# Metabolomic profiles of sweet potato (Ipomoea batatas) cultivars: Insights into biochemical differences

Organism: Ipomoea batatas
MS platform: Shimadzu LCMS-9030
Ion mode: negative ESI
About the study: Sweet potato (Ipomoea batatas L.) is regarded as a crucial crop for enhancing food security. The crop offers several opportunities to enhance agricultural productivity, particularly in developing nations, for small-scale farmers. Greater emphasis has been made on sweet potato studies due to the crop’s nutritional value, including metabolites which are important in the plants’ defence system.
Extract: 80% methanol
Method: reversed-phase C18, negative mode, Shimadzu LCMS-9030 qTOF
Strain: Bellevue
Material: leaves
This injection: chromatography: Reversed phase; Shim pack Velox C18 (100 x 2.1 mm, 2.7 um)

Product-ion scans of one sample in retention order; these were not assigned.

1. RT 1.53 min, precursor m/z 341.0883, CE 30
intense (30-100%) at m/z 161.0249.

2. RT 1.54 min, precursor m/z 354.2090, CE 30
intense (30-100%) at m/z 135.0448	136.0481	191.0560	192.0596.
moderate (10-30%) at m/z 179.0339	180.0383.
faint (0-10%) at m/z 112.0474	134.0369	161.0238.

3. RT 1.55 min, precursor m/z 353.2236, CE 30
intense (30-100%) at m/z 135.0447	179.0347	191.0559.
faint (0-10%) at m/z 127.0393	134.0371.

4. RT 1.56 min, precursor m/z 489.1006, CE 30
intense (30-100%) at m/z 245.0821	289.0707.
moderate (10-30%) at m/z 291.0774.

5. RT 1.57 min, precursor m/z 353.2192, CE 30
intense (30-100%) at m/z 135.0447	179.0348	191.0560.
faint (0-10%) at m/z 134.0367	161.0239.

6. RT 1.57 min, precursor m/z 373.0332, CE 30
intense (30-100%) at m/z 193.0500.

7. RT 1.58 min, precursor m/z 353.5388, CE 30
intense (30-100%) at m/z 135.0446	136.0468	180.0379	191.0559	192.0582.
moderate (10-30%) at m/z 134.0379.

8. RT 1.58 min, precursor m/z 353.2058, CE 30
intense (30-100%) at m/z 135.0449	179.0346	191.0559.
faint (0-10%) at m/z 134.0370	161.0242.

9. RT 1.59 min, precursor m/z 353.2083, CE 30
intense (30-100%) at m/z 135.0447	179.0349	191.0561.
moderate (10-30%) at m/z 134.0370.

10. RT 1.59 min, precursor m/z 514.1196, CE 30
intense (30-100%) at m/z 289.0713.
moderate (10-30%) at m/z 111.9261.

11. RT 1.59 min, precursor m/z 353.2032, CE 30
intense (30-100%) at m/z 135.0450	179.0349	191.0561.
faint (0-10%) at m/z 134.0370	191.1385.

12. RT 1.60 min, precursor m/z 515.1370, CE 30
intense (30-100%) at m/z 191.0560.
moderate (10-30%) at m/z 179.0354.

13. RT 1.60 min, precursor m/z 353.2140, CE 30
intense (30-100%) at m/z 135.0448	179.0349	191.0559.
faint (0-10%) at m/z 134.0365	173.0457.

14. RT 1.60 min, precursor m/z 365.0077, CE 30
intense (30-100%) at m/z 109.0291	119.0500	120.9953	153.0181	210.9920.

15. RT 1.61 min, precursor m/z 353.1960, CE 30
intense (30-100%) at m/z 135.0447	179.0349	191.0560.
faint (0-10%) at m/z 134.0376	191.1396.

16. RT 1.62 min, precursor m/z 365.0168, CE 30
intense (30-100%) at m/z 108.0212	109.0292	119.0495	120.9955	153.0200	210.9927.

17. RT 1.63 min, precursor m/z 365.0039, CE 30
intense (30-100%) at m/z 119.0506	120.9956	153.0189	210.9924.

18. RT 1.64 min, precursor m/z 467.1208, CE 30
intense (30-100%) at m/z 161.0244.

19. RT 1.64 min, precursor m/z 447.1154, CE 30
intense (30-100%) at m/z 153.0167	447.1138.

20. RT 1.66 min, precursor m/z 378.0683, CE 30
intense (30-100%) at m/z 153.0202.

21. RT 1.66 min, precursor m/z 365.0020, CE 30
intense (30-100%) at m/z 109.0284	120.9957	210.9921.
moderate (10-30%) at m/z 108.0214	119.0511.

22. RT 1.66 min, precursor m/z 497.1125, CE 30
intense (30-100%) at m/z 289.0722.
moderate (10-30%) at m/z 179.0329	245.0821	341.0883.
faint (0-10%) at m/z 137.0235	239.0550.

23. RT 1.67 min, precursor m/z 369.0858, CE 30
intense (30-100%) at m/z 135.0462	179.0355	207.0535.

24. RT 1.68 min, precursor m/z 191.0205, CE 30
intense (30-100%) at m/z 111.0089.

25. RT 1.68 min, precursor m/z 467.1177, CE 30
intense (30-100%) at m/z 125.0246.

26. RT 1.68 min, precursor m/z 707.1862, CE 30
intense (30-100%) at m/z 191.0561	707.1879.

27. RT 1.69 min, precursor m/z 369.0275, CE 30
intense (30-100%) at m/z 127.0399	135.0437.
moderate (10-30%) at m/z 233.8828.

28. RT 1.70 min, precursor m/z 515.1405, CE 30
intense (30-100%) at m/z 191.0548.

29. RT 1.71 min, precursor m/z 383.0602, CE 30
intense (30-100%) at m/z 153.0194.

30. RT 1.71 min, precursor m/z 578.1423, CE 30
intense (30-100%) at m/z 290.0771	408.0790.
moderate (10-30%) at m/z 195.7247.

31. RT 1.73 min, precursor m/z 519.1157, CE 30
intense (30-100%) at m/z 289.0738.
moderate (10-30%) at m/z 125.0222	349.6859.

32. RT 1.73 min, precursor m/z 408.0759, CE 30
intense (30-100%) at m/z 125.0238.
moderate (10-30%) at m/z 161.0242	164.0117.

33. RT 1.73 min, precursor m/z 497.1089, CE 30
intense (30-100%) at m/z 289.0720	341.0891.
moderate (10-30%) at m/z 137.0256	209.0430	239.0560	245.0824.
faint (0-10%) at m/z 179.0336.

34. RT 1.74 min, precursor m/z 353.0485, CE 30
intense (30-100%) at m/z 135.0447	153.0189	179.0346	191.0558.
faint (0-10%) at m/z 134.0397	151.0030.

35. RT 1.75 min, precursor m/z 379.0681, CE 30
intense (30-100%) at m/z 161.0228	173.0454.
moderate (10-30%) at m/z 223.5545	260.5133.

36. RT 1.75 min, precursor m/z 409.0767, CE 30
intense (30-100%) at m/z 161.0234.
moderate (10-30%) at m/z 126.0260.

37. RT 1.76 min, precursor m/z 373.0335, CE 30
intense (30-100%) at m/z 149.0608.

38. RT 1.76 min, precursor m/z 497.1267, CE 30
intense (30-100%) at m/z 245.0830	289.0722.
moderate (10-30%) at m/z 137.0242	341.0877.
faint (0-10%) at m/z 179.0350	239.0527	451.1279.

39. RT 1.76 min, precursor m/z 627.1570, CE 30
intense (30-100%) at m/z 173.0455.
moderate (10-30%) at m/z 311.0776.

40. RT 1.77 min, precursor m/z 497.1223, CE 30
intense (30-100%) at m/z 289.0716.
moderate (10-30%) at m/z 137.0234	239.0544	245.0820	341.0902	451.1250.

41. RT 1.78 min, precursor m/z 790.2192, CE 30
intense (30-100%) at m/z 517.1141	610.1507	628.1591	790.2117.

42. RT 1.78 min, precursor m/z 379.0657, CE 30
intense (30-100%) at m/z 173.0455.

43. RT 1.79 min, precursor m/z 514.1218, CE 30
intense (30-100%) at m/z 400.5074.

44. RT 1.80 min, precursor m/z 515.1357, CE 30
intense (30-100%) at m/z 191.0553.

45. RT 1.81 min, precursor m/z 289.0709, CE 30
intense (30-100%) at m/z 109.0295	123.0430.

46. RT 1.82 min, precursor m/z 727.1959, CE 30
intense (30-100%) at m/z 175.0245	199.0252.

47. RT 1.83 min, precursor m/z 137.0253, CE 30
intense (30-100%) at m/z 108.0211.

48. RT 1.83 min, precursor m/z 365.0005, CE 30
intense (30-100%) at m/z 119.0488	120.9961.

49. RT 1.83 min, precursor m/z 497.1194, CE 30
intense (30-100%) at m/z 245.0824	289.0718.
moderate (10-30%) at m/z 137.0236	179.0345	239.0584	341.0884	451.1234.
faint (0-10%) at m/z 203.0733.

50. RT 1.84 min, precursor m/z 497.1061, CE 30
intense (30-100%) at m/z 289.0719.
moderate (10-30%) at m/z 137.0237	179.0360	239.0580	245.0822	341.0899	451.1271.
faint (0-10%) at m/z 205.0524	209.0444.

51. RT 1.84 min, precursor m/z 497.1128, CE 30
intense (30-100%) at m/z 289.0719.
moderate (10-30%) at m/z 137.0234	245.0826	341.0893	451.1241.
faint (0-10%) at m/z 151.0372	179.0344	203.0732	205.0508	209.0445	239.0560.

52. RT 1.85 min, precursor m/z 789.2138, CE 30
intense (30-100%) at m/z 267.0323	285.0403	491.1422	517.1194	609.1467	627.1559	789.2142.
moderate (10-30%) at m/z 447.0873.

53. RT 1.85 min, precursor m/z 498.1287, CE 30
intense (30-100%) at m/z 289.0746	290.0752	342.0897.

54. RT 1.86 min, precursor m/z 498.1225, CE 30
intense (30-100%) at m/z 289.0710	290.0760	342.0914.
moderate (10-30%) at m/z 246.0871.

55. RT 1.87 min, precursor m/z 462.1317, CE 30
intense (30-100%) at m/z 167.0326.

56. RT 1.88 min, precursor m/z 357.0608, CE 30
intense (30-100%) at m/z 137.0251.

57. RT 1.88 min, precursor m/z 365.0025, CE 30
intense (30-100%) at m/z 119.0493	120.9959.

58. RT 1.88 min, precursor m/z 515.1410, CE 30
intense (30-100%) at m/z 191.0564.

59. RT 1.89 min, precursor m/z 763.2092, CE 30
intense (30-100%) at m/z 173.0448	311.0773.

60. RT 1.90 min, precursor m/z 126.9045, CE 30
intense (30-100%) at m/z 113.3787	126.9036.

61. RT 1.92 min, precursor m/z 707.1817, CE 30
intense (30-100%) at m/z 191.0556	707.1828.

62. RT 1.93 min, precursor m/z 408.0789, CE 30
intense (30-100%) at m/z 125.0245	161.0251.

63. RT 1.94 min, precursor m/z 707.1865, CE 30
intense (30-100%) at m/z 191.0551	707.1876.
moderate (10-30%) at m/z 173.0438.

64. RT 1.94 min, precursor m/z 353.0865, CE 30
intense (30-100%) at m/z 135.0446	191.0549.

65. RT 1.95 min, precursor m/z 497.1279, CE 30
intense (30-100%) at m/z 289.0723.
moderate (10-30%) at m/z 245.0810	451.1267.
faint (0-10%) at m/z 125.0253	137.0233	179.0349	341.0899.

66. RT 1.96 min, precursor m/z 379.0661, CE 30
intense (30-100%) at m/z 173.0442.
moderate (10-30%) at m/z 137.0226.

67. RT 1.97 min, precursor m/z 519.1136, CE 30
intense (30-100%) at m/z 289.0724.

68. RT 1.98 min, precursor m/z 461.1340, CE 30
intense (30-100%) at m/z 137.0245	179.0333.

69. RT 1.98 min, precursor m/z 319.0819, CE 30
intense (30-100%) at m/z 125.0239.

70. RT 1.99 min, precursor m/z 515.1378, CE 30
intense (30-100%) at m/z 191.0568.
moderate (10-30%) at m/z 173.0453.

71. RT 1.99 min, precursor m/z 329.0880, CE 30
intense (30-100%) at m/z 167.0344.

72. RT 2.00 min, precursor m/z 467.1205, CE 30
intense (30-100%) at m/z 125.0264.

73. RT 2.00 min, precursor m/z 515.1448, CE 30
intense (30-100%) at m/z 191.0567.
moderate (10-30%) at m/z 173.0489.

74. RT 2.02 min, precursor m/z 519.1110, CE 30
intense (30-100%) at m/z 289.0717.

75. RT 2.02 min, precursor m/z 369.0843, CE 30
intense (30-100%) at m/z 207.0512.

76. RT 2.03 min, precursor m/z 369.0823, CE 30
intense (30-100%) at m/z 207.0499.

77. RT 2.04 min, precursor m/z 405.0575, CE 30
intense (30-100%) at m/z 175.0242.

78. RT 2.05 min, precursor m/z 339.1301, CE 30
intense (30-100%) at m/z 177.0193.
moderate (10-30%) at m/z 133.0278.

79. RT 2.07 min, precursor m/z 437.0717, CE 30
intense (30-100%) at m/z 201.0152	391.0667.
moderate (10-30%) at m/z 179.0364.

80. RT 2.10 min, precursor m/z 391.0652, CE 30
intense (30-100%) at m/z 201.0177.

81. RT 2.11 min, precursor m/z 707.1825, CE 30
intense (30-100%) at m/z 191.0551	707.1884.

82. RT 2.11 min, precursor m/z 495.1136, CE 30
intense (30-100%) at m/z 172.0250.

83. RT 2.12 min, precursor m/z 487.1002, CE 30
intense (30-100%) at m/z 289.0717.

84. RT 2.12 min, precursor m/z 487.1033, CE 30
intense (30-100%) at m/z 157.9012	289.0723.

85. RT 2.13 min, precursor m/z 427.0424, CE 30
intense (30-100%) at m/z 201.0189	391.0666.

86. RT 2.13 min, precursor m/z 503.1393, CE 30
intense (30-100%) at m/z 161.0241	383.1053.

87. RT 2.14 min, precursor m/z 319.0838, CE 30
intense (30-100%) at m/z 125.0225	153.0194.

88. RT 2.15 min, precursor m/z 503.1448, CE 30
intense (30-100%) at m/z 161.0234.

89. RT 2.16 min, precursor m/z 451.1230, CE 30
intense (30-100%) at m/z 205.0510	289.0707.

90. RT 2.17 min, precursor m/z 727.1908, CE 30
intense (30-100%) at m/z 175.0244	199.0240.
moderate (10-30%) at m/z 102.8799.

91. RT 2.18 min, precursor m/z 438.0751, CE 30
intense (30-100%) at m/z 392.0712.
